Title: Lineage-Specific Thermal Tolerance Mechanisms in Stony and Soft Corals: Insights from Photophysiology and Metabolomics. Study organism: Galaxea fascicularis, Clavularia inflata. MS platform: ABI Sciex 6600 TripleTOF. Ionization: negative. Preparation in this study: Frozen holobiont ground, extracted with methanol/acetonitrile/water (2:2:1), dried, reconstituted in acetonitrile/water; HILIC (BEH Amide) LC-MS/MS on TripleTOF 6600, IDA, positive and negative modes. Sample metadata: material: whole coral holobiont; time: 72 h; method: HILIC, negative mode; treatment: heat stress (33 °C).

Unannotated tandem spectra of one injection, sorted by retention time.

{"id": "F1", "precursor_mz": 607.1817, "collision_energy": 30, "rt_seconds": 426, "mz_values": [61.9901, 425.1135, 607.1908], "intensity_values": [100, 27, 26]}

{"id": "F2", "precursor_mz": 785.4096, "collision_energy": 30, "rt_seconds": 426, "mz_values": [741.4066, 785.4166], "intensity_values": [5, 100]}

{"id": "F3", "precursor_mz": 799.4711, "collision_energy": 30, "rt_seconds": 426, "mz_values": [755.4306, 799.4704], "intensity_values": [11, 100]}

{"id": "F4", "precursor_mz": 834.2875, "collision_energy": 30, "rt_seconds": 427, "mz_values": [161.0444, 408.1355, 450.1524, 612.2264, 714.2540, 774.2363, 774.2704, 774.3407, 816.2642], "intensity_values": [4, 10, 21, 34, 23, 14, 100, 9, 24]}

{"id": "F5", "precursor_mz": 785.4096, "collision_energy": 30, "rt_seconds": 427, "mz_values": [741.3757, 741.4040, 785.4136], "intensity_values": [3, 4, 100]}

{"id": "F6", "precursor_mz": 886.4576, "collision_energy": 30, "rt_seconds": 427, "mz_values": [722.3834, 868.4204, 868.4629, 886.4637], "intensity_values": [11, 29, 37, 100]}

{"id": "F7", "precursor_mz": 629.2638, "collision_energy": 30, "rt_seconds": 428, "mz_values": [141.0133, 370.1385, 483.1993, 495.0463, 496.2513, 497.2287, 497.2673, 569.0887, 599.3071, 611.2507, 611.2713, 612.2319, 612.3007, 629.2686], "intensity_values": [2, 1, 3, 6, 2, 2, 4, 2, 5, 6, 1, 7, 5, 100]}

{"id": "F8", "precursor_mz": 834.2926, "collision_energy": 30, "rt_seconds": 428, "mz_values": [450.1533, 552.2048, 710.4338, 732.2404, 732.3655, 774.2702, 774.3049], "intensity_values": [75, 17, 13, 54, 26, 100, 20]}

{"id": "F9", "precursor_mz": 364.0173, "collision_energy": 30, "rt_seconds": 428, "mz_values": [78.9592, 140.0130, 222.9998], "intensity_values": [57, 34, 100]}

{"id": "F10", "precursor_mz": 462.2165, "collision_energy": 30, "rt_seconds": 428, "mz_values": [358.1682, 388.1822, 418.1874], "intensity_values": [14, 100, 44]}

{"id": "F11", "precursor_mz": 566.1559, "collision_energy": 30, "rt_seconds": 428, "mz_values": [61.9890, 503.1610, 566.1549], "intensity_values": [100, 9, 6]}

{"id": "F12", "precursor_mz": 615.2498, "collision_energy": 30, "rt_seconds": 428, "mz_values": [484.1816, 615.2505], "intensity_values": [7, 100]}

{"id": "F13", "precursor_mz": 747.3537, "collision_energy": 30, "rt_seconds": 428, "mz_values": [703.3263, 703.3457], "intensity_values": [100, 25]}

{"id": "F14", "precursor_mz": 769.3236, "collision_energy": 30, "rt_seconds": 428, "mz_values": [265.1469, 769.3260], "intensity_values": [100, 70]}

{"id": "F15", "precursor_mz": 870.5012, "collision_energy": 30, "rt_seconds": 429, "mz_values": [826.4723, 870.5071], "intensity_values": [3, 100]}

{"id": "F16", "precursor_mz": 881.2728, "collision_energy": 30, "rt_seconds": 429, "mz_values": [881.2809, 881.3260, 881.3860, 881.4381, 881.4902], "intensity_values": [100, 5, 25, 5, 3]}

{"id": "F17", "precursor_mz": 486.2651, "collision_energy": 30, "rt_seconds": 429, "mz_values": [202.1215, 371.2393, 486.2630], "intensity_values": [53, 100, 33]}

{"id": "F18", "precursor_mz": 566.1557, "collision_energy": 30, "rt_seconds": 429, "mz_values": [61.9888, 566.1480], "intensity_values": [100, 6]}

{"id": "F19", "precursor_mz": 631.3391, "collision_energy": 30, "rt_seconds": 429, "mz_values": [631.2433, 631.2808, 631.3376, 631.3593, 631.3920], "intensity_values": [19, 18, 100, 8, 21]}

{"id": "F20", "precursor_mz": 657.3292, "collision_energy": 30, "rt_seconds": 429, "mz_values": [153.0665, 503.1717, 613.3022, 657.3289], "intensity_values": [15, 13, 12, 100]}

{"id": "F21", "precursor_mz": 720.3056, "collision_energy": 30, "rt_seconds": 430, "mz_values": [216.0454, 216.1331, 216.1446, 503.1437, 559.1820, 720.3024], "intensity_values": [20, 100, 13, 92, 64, 18]}

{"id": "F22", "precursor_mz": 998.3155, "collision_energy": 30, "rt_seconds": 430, "mz_values": [998.3217, 998.3819, 998.4727], "intensity_values": [100, 7, 4]}

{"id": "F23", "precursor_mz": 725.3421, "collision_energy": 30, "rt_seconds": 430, "mz_values": [561.2744, 695.3131, 707.3303, 707.3594, 725.3508], "intensity_values": [5, 6, 9, 9, 100]}

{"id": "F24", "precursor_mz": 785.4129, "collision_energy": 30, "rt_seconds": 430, "mz_values": [741.3751, 741.4019, 785.4170], "intensity_values": [6, 2, 100]}

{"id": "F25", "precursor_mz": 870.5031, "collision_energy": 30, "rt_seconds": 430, "mz_values": [513.3111, 826.4883, 867.7101, 870.5084], "intensity_values": [1, 3, 1, 100]}

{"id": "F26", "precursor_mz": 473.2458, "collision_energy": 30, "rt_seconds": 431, "mz_values": [128.0323, 141.0119, 173.1019, 387.2118, 411.2604, 412.2434, 429.2262], "intensity_values": [11, 11, 25, 43, 19, 25, 100]}

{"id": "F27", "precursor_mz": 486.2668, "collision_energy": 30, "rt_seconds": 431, "mz_values": [114.0219, 131.0461, 200.9402, 222.0769, 353.2265, 371.2437, 486.2677], "intensity_values": [10, 9, 2, 2, 33, 51, 100]}

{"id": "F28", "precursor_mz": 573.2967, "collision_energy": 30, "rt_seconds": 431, "mz_values": [491.1024, 512.2465, 529.2621, 529.2827], "intensity_values": [35, 45, 36, 100]}

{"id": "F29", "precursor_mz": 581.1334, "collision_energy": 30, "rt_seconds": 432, "mz_values": [307.1086, 331.1107, 382.1293, 382.1415, 383.1192, 384.1252, 400.1497, 432.0859, 432.1225, 434.1384, 466.1268, 521.2518, 544.7320, 581.1420], "intensity_values": [10, 9, 13, 9, 12, 9, 73, 11, 100, 25, 10, 13, 14, 73]}

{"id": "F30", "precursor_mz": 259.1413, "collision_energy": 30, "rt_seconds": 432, "mz_values": [70.0317, 144.1158, 214.9126, 240.9187], "intensity_values": [40, 77, 24, 100]}

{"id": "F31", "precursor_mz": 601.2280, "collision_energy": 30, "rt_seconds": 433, "mz_values": [96.0111, 141.0211, 227.0767, 242.0745, 244.1165, 265.1425, 341.1327, 358.1487, 557.2773, 571.3363, 584.2087, 601.2318], "intensity_values": [5, 3, 3, 8, 2, 3, 10, 6, 10, 3, 15, 100]}

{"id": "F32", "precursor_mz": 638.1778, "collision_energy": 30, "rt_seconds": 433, "mz_values": [59.0137, 61.9877], "intensity_values": [12, 100]}

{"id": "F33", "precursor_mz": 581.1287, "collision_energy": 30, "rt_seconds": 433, "mz_values": [256.1003, 325.1266, 354.1306, 382.1359, 400.1433, 400.1631, 432.1030, 432.1212, 434.1484, 466.1009, 466.1254, 526.8964, 581.1364], "intensity_values": [16, 45, 6, 29, 48, 21, 21, 100, 43, 52, 22, 24, 25]}

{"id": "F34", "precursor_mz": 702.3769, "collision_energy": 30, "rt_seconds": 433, "mz_values": [658.3369, 658.3624, 702.3839], "intensity_values": [9, 23, 100]}

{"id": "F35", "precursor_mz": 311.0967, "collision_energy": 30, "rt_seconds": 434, "mz_values": [59.0149, 125.0291, 161.0464, 179.0591, 204.9149, 214.9133, 232.9251, 274.8768, 274.8914], "intensity_values": [25, 6, 19, 46, 7, 7, 47, 100, 27]}

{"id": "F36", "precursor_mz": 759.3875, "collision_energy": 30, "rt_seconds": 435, "mz_values": [729.3926, 741.4067], "intensity_values": [37, 100]}

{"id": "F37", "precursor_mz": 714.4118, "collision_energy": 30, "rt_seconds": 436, "mz_values": [714.1343, 714.2347, 714.2468, 714.3293, 714.4146], "intensity_values": [10, 20, 12, 20, 100]}

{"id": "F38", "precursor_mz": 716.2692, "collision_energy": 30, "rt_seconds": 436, "mz_values": [193.9062, 672.2197, 672.2507, 672.2743, 716.2766], "intensity_values": [4, 3, 4, 3, 100]}

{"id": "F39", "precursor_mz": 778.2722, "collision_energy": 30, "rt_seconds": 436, "mz_values": [61.9895], "intensity_values": [100]}

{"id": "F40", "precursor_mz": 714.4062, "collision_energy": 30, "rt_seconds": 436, "mz_values": [61.9890, 652.4589, 652.7851], "intensity_values": [15, 50, 100]}

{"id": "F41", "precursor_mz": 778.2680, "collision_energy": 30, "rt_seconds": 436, "mz_values": [61.9892, 141.0136, 778.2646], "intensity_values": [24, 6, 100]}

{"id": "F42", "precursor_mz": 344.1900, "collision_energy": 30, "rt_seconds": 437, "mz_values": [87.0562, 229.1678, 284.2677], "intensity_values": [62, 100, 89]}

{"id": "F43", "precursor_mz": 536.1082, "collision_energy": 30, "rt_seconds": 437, "mz_values": [59.0141, 61.9879, 128.0341, 160.0064, 254.0807, 288.0718, 322.0415, 407.0732, 452.1501, 470.1558, 536.1118], "intensity_values": [11, 12, 4, 9, 9, 6, 33, 22, 8, 100, 68]}

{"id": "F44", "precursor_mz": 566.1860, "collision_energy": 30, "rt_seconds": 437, "mz_values": [61.9889], "intensity_values": [100]}

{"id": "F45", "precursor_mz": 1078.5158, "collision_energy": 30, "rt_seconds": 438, "mz_values": [1075.0564, 1078.5273], "intensity_values": [6, 100]}

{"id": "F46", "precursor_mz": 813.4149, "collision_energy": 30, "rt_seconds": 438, "mz_values": [659.2714, 813.4228], "intensity_values": [10, 100]}

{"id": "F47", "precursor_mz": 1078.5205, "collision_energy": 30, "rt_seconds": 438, "mz_values": [1078.4432, 1078.4810, 1078.5374], "intensity_values": [9, 9, 100]}

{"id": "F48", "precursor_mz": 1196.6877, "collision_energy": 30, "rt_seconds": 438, "mz_values": [1196.6205, 1196.6387, 1196.7021, 1196.7733], "intensity_values": [11, 10, 100, 4]}

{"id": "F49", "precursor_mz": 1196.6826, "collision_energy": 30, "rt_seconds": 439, "mz_values": [1192.8643, 1196.6941], "intensity_values": [2, 100]}

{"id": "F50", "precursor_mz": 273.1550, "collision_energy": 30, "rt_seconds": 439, "mz_values": [99.9250, 116.9298, 145.0962, 158.1291], "intensity_values": [13, 100, 52, 59]}

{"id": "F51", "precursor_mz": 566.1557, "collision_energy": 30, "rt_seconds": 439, "mz_values": [61.9889], "intensity_values": [100]}

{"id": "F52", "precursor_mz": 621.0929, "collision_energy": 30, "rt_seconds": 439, "mz_values": [59.0137, 99.9308, 116.9291, 141.0175, 265.1434, 386.0927], "intensity_values": [4, 33, 100, 16, 13, 5]}

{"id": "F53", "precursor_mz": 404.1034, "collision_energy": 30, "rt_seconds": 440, "mz_values": [61.9885], "intensity_values": [100]}

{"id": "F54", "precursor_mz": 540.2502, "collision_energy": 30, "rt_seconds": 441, "mz_values": [161.0410, 256.0934, 266.1270, 426.1219, 540.2562], "intensity_values": [26, 13, 27, 26, 100]}

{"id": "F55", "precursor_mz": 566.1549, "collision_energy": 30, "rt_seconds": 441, "mz_values": [61.9890], "intensity_values": [100]}

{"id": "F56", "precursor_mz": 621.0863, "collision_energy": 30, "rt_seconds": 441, "mz_values": [116.9298], "intensity_values": [100]}

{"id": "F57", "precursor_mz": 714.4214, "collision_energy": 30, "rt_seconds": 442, "mz_values": [608.2459, 705.8587, 714.4178], "intensity_values": [1, 1, 100]}

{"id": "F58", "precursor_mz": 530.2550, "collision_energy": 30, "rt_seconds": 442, "mz_values": [59.0126, 61.9896, 128.0343, 145.0648, 145.0927, 185.0539, 212.1054, 229.0568, 273.1227, 313.1541, 384.1820, 468.2450, 512.2512, 530.2615], "intensity_values": [2, 5, 9, 3, 3, 2, 4, 3, 5, 13, 4, 8, 32, 100]}

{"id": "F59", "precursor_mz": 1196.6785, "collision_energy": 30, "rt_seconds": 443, "mz_values": [1094.9646, 1196.6937], "intensity_values": [3, 100]}

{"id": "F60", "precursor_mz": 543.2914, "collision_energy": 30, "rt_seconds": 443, "mz_values": [184.0597, 240.1479, 543.2953], "intensity_values": [1, 2, 100]}

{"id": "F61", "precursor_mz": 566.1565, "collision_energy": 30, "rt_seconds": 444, "mz_values": [61.9890], "intensity_values": [100]}

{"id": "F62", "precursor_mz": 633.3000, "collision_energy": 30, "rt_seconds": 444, "mz_values": [141.0159, 141.0259, 542.2803, 569.2839, 569.3062, 589.2990, 618.2791, 633.2998], "intensity_values": [1, 2, 4, 2, 12, 1, 3, 100]}

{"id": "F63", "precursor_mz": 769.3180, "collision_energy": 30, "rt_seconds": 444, "mz_values": [265.1490, 769.3253], "intensity_values": [100, 9]}

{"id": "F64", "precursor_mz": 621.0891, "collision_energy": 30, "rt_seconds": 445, "mz_values": [59.0159, 116.9272, 397.9401, 462.8833, 520.8387, 541.2414, 546.3939, 567.8297, 577.2683, 577.3164, 584.9523], "intensity_values": [5, 100, 7, 7, 8, 6, 4, 10, 10, 19, 10]}

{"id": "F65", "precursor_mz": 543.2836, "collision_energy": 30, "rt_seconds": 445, "mz_values": [59.0135, 184.0730, 222.1662, 258.1554, 301.1443, 397.2169, 397.2629, 414.2334, 429.2463, 499.3264, 525.2796, 541.5682, 543.2873], "intensity_values": [1, 1, 1, 3, 1, 1, 1, 1, 1, 1, 1, 1, 100]}

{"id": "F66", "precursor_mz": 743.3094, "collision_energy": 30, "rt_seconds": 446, "mz_values": [743.2466, 743.3093, 743.3593, 743.3778, 743.4167, 743.4376], "intensity_values": [12, 100, 12, 2, 9, 19]}

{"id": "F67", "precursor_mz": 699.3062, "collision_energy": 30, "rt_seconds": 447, "mz_values": [536.2097, 681.3017, 699.3116], "intensity_values": [4, 40, 100]}

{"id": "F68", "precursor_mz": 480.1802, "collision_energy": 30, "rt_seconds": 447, "mz_values": [113.0384, 116.9284, 141.0208, 170.0953, 196.0754, 214.0869], "intensity_values": [35, 12, 26, 14, 100, 40]}

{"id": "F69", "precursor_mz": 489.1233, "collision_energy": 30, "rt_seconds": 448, "mz_values": [59.0131, 128.0345, 169.0649, 171.0737, 195.0708, 241.0783, 241.0894, 273.0504, 273.0641, 406.8214, 415.1969, 445.2110], "intensity_values": [30, 42, 81, 60, 87, 100, 31, 42, 25, 21, 21, 76]}

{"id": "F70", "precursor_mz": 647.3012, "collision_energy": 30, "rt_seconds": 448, "mz_values": [387.1973, 587.1747, 603.2653, 603.3188, 647.3005], "intensity_values": [3, 2, 6, 25, 100]}

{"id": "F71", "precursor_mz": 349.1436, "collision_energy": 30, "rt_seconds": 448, "mz_values": [42.0011, 96.0116, 129.1109, 144.0813, 204.9178, 222.9082, 228.1252, 248.9643, 248.9766, 248.9898, 260.9167, 265.1491, 270.1576, 286.9145], "intensity_values": [6, 6, 10, 70, 13, 22, 23, 12, 78, 14, 15, 100, 34, 5]}

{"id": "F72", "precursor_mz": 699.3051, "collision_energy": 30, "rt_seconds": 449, "mz_values": [439.1964, 456.2206, 536.2193, 681.2918, 699.3065], "intensity_values": [3, 2, 2, 43, 100]}

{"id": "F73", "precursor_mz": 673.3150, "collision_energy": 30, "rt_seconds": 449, "mz_values": [594.3306, 611.3483, 628.2789, 629.2974, 629.3574, 629.3802, 655.3870], "intensity_values": [17, 43, 9, 100, 7, 4, 23]}

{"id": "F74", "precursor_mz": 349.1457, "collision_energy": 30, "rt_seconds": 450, "mz_values": [96.0138, 144.0784, 182.9268, 188.9415, 222.9139, 222.9609, 228.1368, 248.9731, 260.9185, 265.1472, 270.1641, 286.9119, 286.9264, 299.1693], "intensity_values": [20, 45, 16, 35, 61, 19, 27, 100, 23, 93, 25, 30, 43, 27]}

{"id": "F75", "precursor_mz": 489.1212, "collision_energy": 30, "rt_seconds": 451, "mz_values": [59.0159, 128.0340, 153.0684, 169.0617, 171.0760, 171.0859, 185.0329, 195.0712, 229.0234, 241.0772, 273.0487, 406.8954, 445.2203, 471.1068], "intensity_values": [8, 16, 10, 12, 24, 7, 10, 58, 8, 96, 100, 15, 12, 12]}

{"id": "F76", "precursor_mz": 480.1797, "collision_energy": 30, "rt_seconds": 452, "mz_values": [85.0364, 113.0362, 171.0778, 179.0420, 196.0698, 205.0686, 214.0810, 348.1386], "intensity_values": [12, 90, 34, 13, 100, 56, 19, 48]}

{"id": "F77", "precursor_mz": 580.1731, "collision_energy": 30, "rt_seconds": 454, "mz_values": [59.0169, 61.9890], "intensity_values": [7, 100]}

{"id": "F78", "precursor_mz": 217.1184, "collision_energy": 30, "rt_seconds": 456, "mz_values": [59.0143, 145.0994, 156.9826], "intensity_values": [100, 16, 14]}

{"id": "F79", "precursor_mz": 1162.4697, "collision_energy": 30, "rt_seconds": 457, "mz_values": [1157.7672, 1157.9949, 1158.0452, 1158.2443, 1158.5239, 1159.0382, 1159.2751], "intensity_values": [37, 100, 25, 51, 65, 23, 53]}

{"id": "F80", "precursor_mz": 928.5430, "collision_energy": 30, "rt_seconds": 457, "mz_values": [849.4944, 893.5137, 907.6039, 910.4683, 910.5460, 910.5906, 910.8282, 928.5517], "intensity_values": [2, 2, 1, 1, 23, 1, 1, 100]}

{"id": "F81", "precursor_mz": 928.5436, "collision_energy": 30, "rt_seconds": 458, "mz_values": [893.5239, 910.5032, 910.5417, 910.6800, 928.5533], "intensity_values": [2, 2, 25, 2, 100]}

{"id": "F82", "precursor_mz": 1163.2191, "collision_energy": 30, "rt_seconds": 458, "mz_values": [524.2709, 1079.2551, 1102.3356, 1147.2699, 1152.2233, 1152.2712, 1152.4858, 1154.7969, 1155.0234, 1158.7581, 1160.0963], "intensity_values": [48, 14, 70, 43, 71, 85, 57, 71, 29, 100, 14]}

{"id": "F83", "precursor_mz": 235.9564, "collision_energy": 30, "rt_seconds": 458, "mz_values": [61.9886], "intensity_values": [100]}

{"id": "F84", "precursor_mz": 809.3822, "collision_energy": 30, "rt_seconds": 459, "mz_values": [141.0180, 265.1363, 643.1534, 700.0789, 729.6808, 749.0837, 791.3589], "intensity_values": [83, 12, 77, 100, 20, 21, 64]}

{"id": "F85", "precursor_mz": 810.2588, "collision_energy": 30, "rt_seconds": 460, "mz_values": [61.9872, 114.0573, 114.8740, 115.8934, 116.8708, 586.2031, 586.2239, 628.2031, 646.2093, 747.3861, 807.6479, 810.2625], "intensity_values": [2, 1, 1, 3, 2, 4, 2, 8, 8, 1, 3, 100]}

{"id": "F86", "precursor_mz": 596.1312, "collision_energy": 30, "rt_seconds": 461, "mz_values": [59.0147, 128.0368, 175.0238, 249.0563, 296.0941, 314.0955, 346.0699, 348.0822, 380.0655, 467.0939, 496.0205, 536.0256, 559.8642, 596.1268], "intensity_values": [6, 14, 9, 20, 16, 36, 86, 9, 22, 13, 8, 8, 6, 100]}

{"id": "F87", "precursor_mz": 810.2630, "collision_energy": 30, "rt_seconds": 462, "mz_values": [59.0148, 141.0161, 262.0894, 304.0926, 484.1663, 544.1690, 586.1888, 628.2099, 646.2212, 646.2532, 810.2599], "intensity_values": [1, 1, 1, 1, 1, 1, 4, 5, 4, 1, 100]}

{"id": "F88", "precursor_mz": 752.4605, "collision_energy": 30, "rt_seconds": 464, "mz_values": [59.0175, 145.0658, 752.4676], "intensity_values": [1, 1, 100]}

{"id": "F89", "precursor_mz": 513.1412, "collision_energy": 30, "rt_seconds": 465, "mz_values": [59.0162, 128.0345, 145.0574, 211.0712, 239.0680, 296.1239, 340.1139, 366.0935, 407.1566, 433.1198, 458.8435, 468.8456, 469.1587, 513.1489], "intensity_values": [5, 100, 6, 22, 26, 5, 5, 5, 6, 6, 6, 9, 26, 33]}

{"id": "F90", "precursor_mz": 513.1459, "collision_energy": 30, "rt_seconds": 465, "mz_values": [128.0366, 145.0591, 211.0675, 239.0702, 241.2919, 243.2969, 244.1411, 256.0902, 322.1017, 366.0857, 450.8125, 469.1599, 495.1288], "intensity_values": [100, 4, 14, 33, 8, 9, 13, 11, 15, 23, 15, 18, 8]}

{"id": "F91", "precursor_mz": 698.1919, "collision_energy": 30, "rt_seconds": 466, "mz_values": [61.9881, 89.0272, 101.0229, 161.0435, 179.0591, 323.0874, 323.1030, 329.1079, 473.1550, 515.1628, 635.2129, 698.1913], "intensity_values": [61, 16, 11, 51, 100, 29, 20, 92, 48, 50, 14, 87]}
